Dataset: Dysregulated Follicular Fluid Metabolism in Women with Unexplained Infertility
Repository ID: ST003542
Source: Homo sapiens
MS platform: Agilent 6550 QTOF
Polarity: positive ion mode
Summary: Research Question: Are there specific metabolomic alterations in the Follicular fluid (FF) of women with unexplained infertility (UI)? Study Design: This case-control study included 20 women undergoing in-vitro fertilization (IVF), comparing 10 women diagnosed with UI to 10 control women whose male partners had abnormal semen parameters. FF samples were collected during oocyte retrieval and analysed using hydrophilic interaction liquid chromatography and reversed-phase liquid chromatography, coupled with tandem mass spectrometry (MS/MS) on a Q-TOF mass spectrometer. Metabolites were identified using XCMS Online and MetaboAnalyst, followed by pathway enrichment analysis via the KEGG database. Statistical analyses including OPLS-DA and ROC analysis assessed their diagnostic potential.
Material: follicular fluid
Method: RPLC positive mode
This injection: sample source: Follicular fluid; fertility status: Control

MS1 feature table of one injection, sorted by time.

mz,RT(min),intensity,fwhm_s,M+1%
234.9812,1.29,2.4e3,17,-
212.9984,1.29,2.2e3,17,-
213.0726,1.29,1.3e3,28,-
112.8948,1.29,1.2e3,28,-
348.9828,1.29,1.2e3,25,-
388.0916,1.34,1.3e4,20,21
420.1169,1.34,1.1e4,16,-
110.0706,1.34,1.1e4,24,-
282.1183,1.34,9.4e3,19,-
150.0581,1.34,7.4e3,16,-
410.0730,1.34,7.0e3,16,-
133.0312,1.34,6.7e3,12,-
150.0759,1.34,6.4e3,23,-
232.9851,1.34,5.8e3,16,-
147.0756,1.34,4.5e3,24,-
236.9969,1.34,3.7e3,24,-
215.0148,1.34,3.4e3,36,-
168.0635,1.34,2.7e3,23,-
158.0908,1.34,2.4e3,31,-
147.1122,1.34,2.3e3,20,-
144.9914,1.34,2.1e3,12,-
188.0343,1.34,1.8e3,40,-
478.1222,1.34,1.7e3,16,-
413.2631,1.34,1.3e3,37,-
208.0567,1.34,1.1e3,16,-
245.0965,1.34,1.0e3,19,-
126.0649,1.34,8.2e2,16,-
205.0953,1.43,1.5e4,24,13
129.0653,1.43,1.4e4,16,-
366.1094,1.43,1.0e4,19,20
381.1088,1.43,9.4e3,16,18
144.0796,1.43,9.2e3,19,-
276.1428,1.43,6.4e3,16,-
154.0828,1.43,6.2e3,16,-
106.0856,1.43,4.3e3,13,-
159.0902,1.43,3.9e3,19,-
349.0835,1.43,3.7e3,19,-
294.1529,1.43,3.6e3,16,-
456.1386,1.43,3.0e3,20,-
316.1347,1.43,2.7e3,16,-
